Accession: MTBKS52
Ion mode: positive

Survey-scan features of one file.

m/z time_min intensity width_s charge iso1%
601.522 16.34 3.5e1 4 - -
689.651 16.34 3.3e1 4 - -
679.664 16.34 3.0e1 5 - -
558.490 16.34 3.0e1 6 - -
500.506 16.34 2.9e1 13 - -
507.451 16.34 1.8e1 5 - -
796.740 16.34 1.4e1 4 - -
621.590 16.35 6.3e1 12 - -
546.484 16.35 6.0e1 4 - -
690.659 16.35 5.3e1 13 - -
551.511 16.35 4.5e1 4 - -
700.643 16.35 3.7e1 4 - -
684.613 16.35 3.5e1 3 - -
611.620 16.35 3.4e1 3 - -
587.511 16.35 3.2e1 4 - -
509.466 16.35 2.5e1 4 - -
326.870 16.35 1.7e1 6 - -
530.818 16.35 1.6e1 8 - -
468.447 16.35 1.6e1 5 - -
674.640 16.35 6.3e1 6 - -
666.672 16.35 4.9e1 4 - -
413.266 16.35 3.2e1 3 - -
523.490 16.35 2.8e1 3 - -
474.310 16.35 1.5e1 3 - -
579.546 16.36 6.5e1 9 - -
678.669 16.36 6.1e1 5 - -
575.507 16.36 4.2e1 4 - -
532.470 16.36 3.7e1 3 - -
542.536 16.36 3.6e1 5 - -
341.259 16.36 2.0e1 5 - -
711.638 16.36 1.6e1 4 - -
452.409 16.36 1.4e1 4 - -
539.525 16.37 4.6e1 7 - -
362.914 16.37 4.3e1 3 - -
661.627 16.37 4.2e1 9 - -
639.621 16.37 4.1e1 3 - -
510.488 16.38 5.3e1 4 - -
684.625 16.38 4.0e1 6 - -
670.611 16.38 3.9e1 7 - -
338.336 16.38 3.8e1 6 - -
549.509 16.38 3.7e1 10 - -
525.511 16.38 3.2e1 4 - -
612.519 16.38 3.2e1 8 - -
728.666 16.38 2.9e1 3 - -
513.514 16.38 2.1e1 12 - -
480.442 16.38 1.9e1 4 - -
658.596 16.39 6.3e1 7 - -
496.465 16.39 4.6e1 5 - -
615.546 16.39 4.5e1 6 - -
508.479 16.39 4.2e1 11 - -
654.559 16.39 2.7e1 5 - -
427.297 16.39 2.5e1 6 - -
687.650 16.39 2.4e1 5 - -
685.425 16.39 2.3e1 5 - -
545.473 16.39 2.0e1 4 - -
609.592 16.40 6.1e1 17 - -
560.506 16.40 5.9e1 9 - -
702.664 16.40 4.2e1 7 - -
492.441 16.40 2.1e1 7 - -
512.507 16.41 5.5e1 10 - -
265.957 16.41 5.2e1 14 - -
690.679 16.41 4.8e1 5 - -
597.581 16.41 4.3e1 3 - -
537.497 16.41 3.9e1 11 - -
401.924 16.41 2.3e1 5 - -
521.452 16.41 1.7e1 5 - -
686.421 16.41 1.7e1 4 - -
449.357 16.41 1.5e1 3 - -
157.080 16.41 6.6e1 3 - -
605.562 16.41 6.1e1 18 - -
613.516 16.41 2.9e1 4 - -
129.985 16.41 2.6e1 10 - -
556.554 16.42 5.0e1 8 - -
704.674 16.42 3.9e1 5 - -
528.543 16.42 2.7e1 4 - -
443.322 16.42 2.3e1 6 - -
447.896 16.42 1.7e1 5 - -
802.764 16.42 1.5e1 5 - -
623.598 16.43 5.1e1 5 - -
563.516 16.43 5.0e1 9 - -
506.458 16.43 3.5e1 10 - -
706.701 16.43 3.0e1 2 - -
698.634 16.43 2.9e1 4 - -
837.568 16.43 2.7e1 5 - -
399.295 16.43 2.6e1 3 - -
512.503 16.44 5.0e1 10 - -
645.598 16.44 4.5e1 9 - -
469.919 16.44 2.2e1 4 - -
401.933 16.44 1.8e1 12 - -
243.932 16.44 1.6e1 5 - -
772.746 16.44 1.4e1 5 - -
617.564 16.45 5.6e1 7 - -
553.536 16.45 4.8e1 8 - -
586.514 16.45 4.7e1 18 - -
601.533 16.45 3.5e1 4 - -
657.595 16.45 3.4e1 7 - -
800.788 16.45 1.3e1 3 - -
454.429 16.45 1.2e1 4 - -
526.523 16.46 5.7e1 4 - -
652.648 16.46 5.3e1 6 - -
702.668 16.46 4.5e1 12 - -
362.921 16.46 4.1e1 6 - -
683.583 16.46 2.2e1 4 - -
170.091 16.46 1.5e1 11 - -
793.554 16.46 3.1e1 4 - -
313.227 16.46 2.0e1 4 - -
751.499 16.46 1.3e1 3 - -
577.529 16.47 5.5e1 13 - -
546.488 16.47 5.0e1 6 - -
675.643 16.47 3.8e1 7 - -
615.553 16.47 3.7e1 4 - -
749.520 16.47 3.4e1 6 - -
720.719 16.47 3.2e1 4 - -
716.669 16.47 3.0e1 3 - -
103.954 16.47 2.8e1 11 - -
457.320 16.47 1.8e1 5 - -
664.658 16.48 6.4e1 3 - -
158.960 16.48 6.2e1 36 - -
548.501 16.48 6.1e1 5 - -
684.614 16.48 4.4e1 4 - -
677.662 16.48 3.7e1 3 - -
655.593 16.48 3.5e1 5 - -
570.473 16.48 2.9e1 4 - -
186.143 16.48 2.0e1 10 - -
485.465 16.48 1.3e1 4 - -
508.465 16.49 4.6e1 9 - -
663.635 16.49 4.6e1 2 - -
494.446 16.49 2.7e1 5 - -
495.460 16.49 1.7e1 7 - -
136.016 16.49 1.6e1 13 - -
575.519 16.50 4.4e1 10 - -
670.618 16.50 3.7e1 6 - -
129.987 16.50 3.3e1 9 - -
750.506 16.50 1.7e1 4 - -
788.778 16.50 1.2e1 3 - -
496.478 16.51 3.7e1 2 - -
557.571 16.51 2.0e1 6 - -
597.475 16.51 1.7e1 5 - -
593.568 16.52 6.2e1 9 - -
611.615 16.52 3.1e1 6 - -
457.312 16.52 1.7e1 6 - -
664.650 16.52 6.7e1 13 - -
674.641 16.52 6.7e1 12 - -
676.648 16.52 6.4e1 17 - -
658.608 16.52 6.2e1 15 - -
694.711 16.52 4.1e1 4 - -
615.542 16.52 3.9e1 10 - -
569.562 16.52 3.7e1 3 - -
668.608 16.52 3.4e1 4 - -
702.653 16.52 3.4e1 5 - -
716.695 16.52 3.2e1 9 - -
545.468 16.52 2.9e1 7 - -
718.698 16.52 2.9e1 3 - -
647.600 16.53 5.2e1 6 - -
656.592 16.53 5.1e1 12 - -
535.485 16.53 3.3e1 5 - -
705.492 16.53 2.8e1 4 - -
170.086 16.53 1.5e1 6 - -
670.608 16.54 5.1e1 5 - -
687.637 16.54 3.5e1 5 - -
532.473 16.54 3.3e1 5 - -
525.500 16.54 3.2e1 11 - -
434.347 16.54 2.4e1 6 - -
906.793 16.54 1.7e1 3 - -
454.416 16.54 1.0e1 4 - -
621.600 16.55 6.1e1 9 - -
623.607 16.55 5.6e1 10 - -
603.538 16.55 5.5e1 11 - -
563.504 16.55 4.6e1 3 - -
324.319 16.55 3.5e1 3 - -
796.731 16.55 1.2e1 6 - -
512.495 16.56 5.2e1 7 - -
637.609 16.56 4.9e1 7 - -
549.502 16.56 3.4e1 4 - -
613.520 16.56 3.0e1 6 - -
555.561 16.56 2.9e1 4 - -
112.011 16.56 2.5e1 9 - -
770.725 16.56 1.6e1 5 - -
406.324 16.57 6.9e1 7 - -
605.565 16.57 5.4e1 2 - -
692.675 16.57 4.9e1 4 - -
634.852 16.57 3.0e1 6 - -
707.645 16.57 2.4e1 4 - -
421.310 16.57 1.6e1 5 - -
458.450 16.57 1.0e1 5 - -
663.640 16.57 4.9e1 5 - -
680.679 16.57 4.6e1 5 - -
686.633 16.57 4.2e1 2 - -
661.625 16.57 3.7e1 5 - -
566.867 16.57 3.5e1 8 - -
625.628 16.57 3.5e1 6 - -
509.483 16.57 2.6e1 4 - -
470.455 16.57 1.9e1 5 - -
609.592 16.58 6.1e1 4 - -
539.524 16.58 4.7e1 2 - -
563.515 16.58 4.4e1 7 - -
572.508 16.58 3.9e1 7 - -
587.504 16.58 3.7e1 7 - -
659.604 16.58 3.6e1 3 - -
667.668 16.58 2.7e1 8 - -
505.440 16.58 1.9e1 4 - -
763.488 16.58 1.2e1 6 - -
714.656 16.59 4.8e1 5 - -
413.260 16.59 4.3e1 9 - -
643.566 16.59 4.0e1 8 - -
626.547 16.59 3.3e1 5 - -
555.543 16.59 3.3e1 7 - -
724.667 16.59 2.3e1 3 - -
605.897 16.59 2.0e1 5 - -
758.747 16.59 1.7e1 3 - -
357.252 16.59 1.3e1 5 - -
614.542 16.60 6.2e1 9 - -
690.658 16.60 4.9e1 5 - -
338.337 16.60 3.1e1 7 - -
685.421 16.60 2.8e1 12 - -
802.774 16.60 2.4e1 4 - -
508.475 16.61 4.1e1 4 - -
146.978 16.61 3.9e1 21 - -
682.614 16.61 3.7e1 10 - -
115.083 16.61 3.3e1 15 - -
528.536 16.61 2.7e1 5 - -
712.652 16.61 2.7e1 9 - -
684.630 16.62 3.4e1 3 - -
353.298 16.62 2.7e1 5 - -
557.457 16.62 2.0e1 3 - -
243.934 16.62 2.0e1 11 - -
536.501 16.63 6.7e1 12 - -
565.538 16.63 5.8e1 13 - -
645.591 16.63 5.1e1 3 - -
523.492 16.63 4.1e1 4 - -
702.844 16.63 3.6e1 16 - -
429.299 16.63 2.0e1 5 - -
569.447 16.63 1.8e1 5 - -
621.592 16.63 6.7e1 7 - -
657.581 16.63 4.3e1 10 - -
485.363 16.63 3.6e1 3 - -
558.489 16.63 3.0e1 5 - -
641.549 16.63 2.9e1 3 - -
714.671 16.63 2.8e1 5 - -
143.060 16.63 2.8e1 5 - -
652.642 16.64 6.3e1 4 - -
534.483 16.64 5.6e1 15 - -
642.572 16.64 4.3e1 4 - -
670.609 16.64 4.3e1 5 - -
709.618 16.64 2.2e1 3 - -
577.530 16.65 5.3e1 4 - -
589.527 16.65 5.0e1 18 - -
601.526 16.65 4.2e1 12 - -
599.508 16.65 3.3e1 4 - -
103.951 16.65 2.6e1 11 - -
699.617 16.65 2.5e1 4 - -
449.360 16.65 1.6e1 5 - -
171.142 16.65 1.1e1 7 - -
543.562 16.65 9.8e0 6 - -
605.556 16.66 6.3e1 6 - -
567.549 16.66 6.3e1 24 - -
619.576 16.66 6.0e1 12 - -
613.528 16.66 3.7e1 6 - -
624.186 16.66 2.7e1 4 - -
588.529 16.67 6.5e1 14 - -
522.489 16.67 6.4e1 12 - -
581.570 16.67 5.7e1 17 - -
672.616 16.67 5.2e1 4 - -
508.463 16.67 5.2e1 6 - -
690.673 16.67 4.7e1 5 - -
661.637 16.67 4.2e1 3 - -
498.896 16.67 4.2e1 3 - -
679.672 16.67 3.2e1 5 - -
663.458 16.67 2.7e1 4 - -
369.290 16.67 1.4e1 3 - -
674.644 16.68 5.7e1 7 - -
628.555 16.68 5.4e1 23 1 60
637.612 16.68 5.4e1 5 - -
706.694 16.68 4.4e1 7 - -
496.471 16.68 4.3e1 17 - -
677.648 16.68 3.9e1 11 - -
357.247 16.68 1.5e1 5 - -
436.333 16.68 6.1e1 4 - -
668.590 16.68 3.5e1 4 - -
571.473 16.68 3.3e1 3 - -
673.632 16.68 2.9e1 4 - -
527.516 16.68 2.9e1 7 - -
427.295 16.68 2.3e1 3 - -
721.716 16.68 2.2e1 4 - -
530.831 16.68 2.1e1 13 - -
610.167 16.69 6.5e1 9 - -
658.600 16.69 5.8e1 3 - -
524.494 16.69 5.7e1 4 - -
558.499 16.69 3.4e1 6 - -
675.635 16.69 3.1e1 5 - -
671.601 16.69 2.8e1 4 - -
635.613 16.70 5.5e1 4 - -
553.536 16.70 5.5e1 7 - -
510.489 16.70 5.4e1 18 - -
549.491 16.70 3.8e1 5 - -
689.655 16.70 3.2e1 9 - -
740.681 16.70 1.6e1 3 - -
906.828 16.70 1.3e1 3 - -
454.416 16.70 1.1e1 5 - -
537.500 16.71 4.2e1 17 - -
612.163 16.71 3.4e1 10 - -
492.432 16.71 2.6e1 3 - -
717.698 16.71 2.3e1 5 - -
676.653 16.72 6.7e1 20 - -
565.530 16.72 5.3e1 9 - -
657.594 16.72 3.6e1 5 - -
313.224 16.72 1.8e1 5 - -
102.086 16.72 1.6e1 7 - -
574.514 16.73 6.0e1 8 - -
702.657 16.73 4.8e1 5 - -
668.607 16.73 4.4e1 9 - -
498.885 16.73 4.2e1 19 - -
520.475 16.73 4.1e1 4 - -
535.484 16.73 3.7e1 10 - -
542.545 16.73 2.8e1 6 - -
399.293 16.73 2.4e1 7 - -
530.453 16.73 2.1e1 5 - -
107.963 16.73 1.4e1 6 - -
548.502 16.74 6.5e1 13 - -
617.557 16.74 5.4e1 5 - -
614.537 16.74 5.4e1 4 - -
563.511 16.74 5.2e1 4 - -
600.534 16.74 4.9e1 7 - -
624.181 16.74 3.2e1 4 - -
528.529 16.74 3.0e1 6 - -
698.622 16.74 2.8e1 5 - -
724.664 16.74 2.7e1 4 - -
598.498 16.74 3.2e1 4 - -
584.586 16.74 3.1e1 8 - -
469.909 16.74 2.9e1 8 - -
516.447 16.74 2.0e1 6 - -
539.515 16.75 4.4e1 4 - -
661.632 16.75 3.4e1 3 - -
570.581 16.75 3.2e1 4 - -
607.580 16.76 6.7e1 12 - -
540.525 16.76 6.2e1 11 - -
631.573 16.76 5.8e1 13 - -
642.569 16.76 5.1e1 12 - -
716.682 16.76 4.3e1 5 - -
566.877 16.76 4.1e1 2 - -
627.540 16.76 4.1e1 7 - -
615.548 16.76 4.0e1 6 - -
758.732 16.76 2.8e1 9 - -
143.067 16.76 2.5e1 5 - -
658.606 16.77 6.1e1 4 1 62
605.557 16.77 5.7e1 7 - -
693.692 16.77 3.5e1 6 - -
597.484 16.77 1.9e1 6 - -
326.873 16.77 1.7e1 4 - -
870.738 16.77 1.7e1 5 - -
495.450 16.77 1.6e1 4 - -
601.510 16.78 4.4e1 4 - -
589.521 16.78 4.2e1 3 - -
673.614 16.78 3.9e1 8 - -
643.575 16.79 4.8e1 4 - -
702.833 16.79 3.7e1 4 - -
838.806 16.79 2.6e1 7 - -
711.630 16.79 1.9e1 6 - -
686.420 16.79 1.5e1 5 - -
652.645 16.79 6.9e1 9 - -
647.606 16.79 5.8e1 2 - -
718.696 16.79 3.8e1 8 - -
689.666 16.79 3.6e1 4 - -
469.905 16.79 2.7e1 4 - -
509.463 16.79 2.2e1 4 - -
447.899 16.79 2.1e1 5 - -
783.714 16.79 1.5e1 6 - -
700.655 16.80 4.9e1 9 - -
694.692 16.80 4.8e1 4 - -
691.666 16.80 3.8e1 8 - -
482.464 16.80 2.7e1 3 - -
770.817 16.80 2.7e1 4 - -
726.683 16.80 2.4e1 3 - -
456.448 16.80 1.1e1 3 - -
551.510 16.81 5.1e1 13 - -
512.502 16.81 4.6e1 13 - -
508.466 16.81 4.2e1 5 - -
561.506 16.81 3.2e1 4 - -
519.456 16.81 2.1e1 6 - -
709.626 16.81 2.1e1 4 - -
490.427 16.81 1.9e1 5 - -
708.489 16.81 1.8e1 4 - -
674.631 16.82 6.8e1 16 - -
514.516 16.82 3.1e1 3 - -
559.485 16.82 3.0e1 5 - -
563.512 16.83 5.7e1 15 - -
553.538 16.83 4.7e1 4 - -
614.556 16.83 4.7e1 7 - -
670.613 16.83 4.2e1 5 - -
589.538 16.83 3.9e1 3 - -
698.640 16.83 3.6e1 3 - -
699.620 16.83 2.9e1 8 - -
683.610 16.83 2.7e1 9 - -
663.452 16.83 2.6e1 8 - -
742.674 16.83 2.1e1 3 - -
631.584 16.84 6.0e1 3 - -
649.622 16.84 5.9e1 10 - -
700.642 16.84 4.2e1 15 - -
586.519 16.84 3.7e1 5 - -
494.457 16.84 3.5e1 16 - -
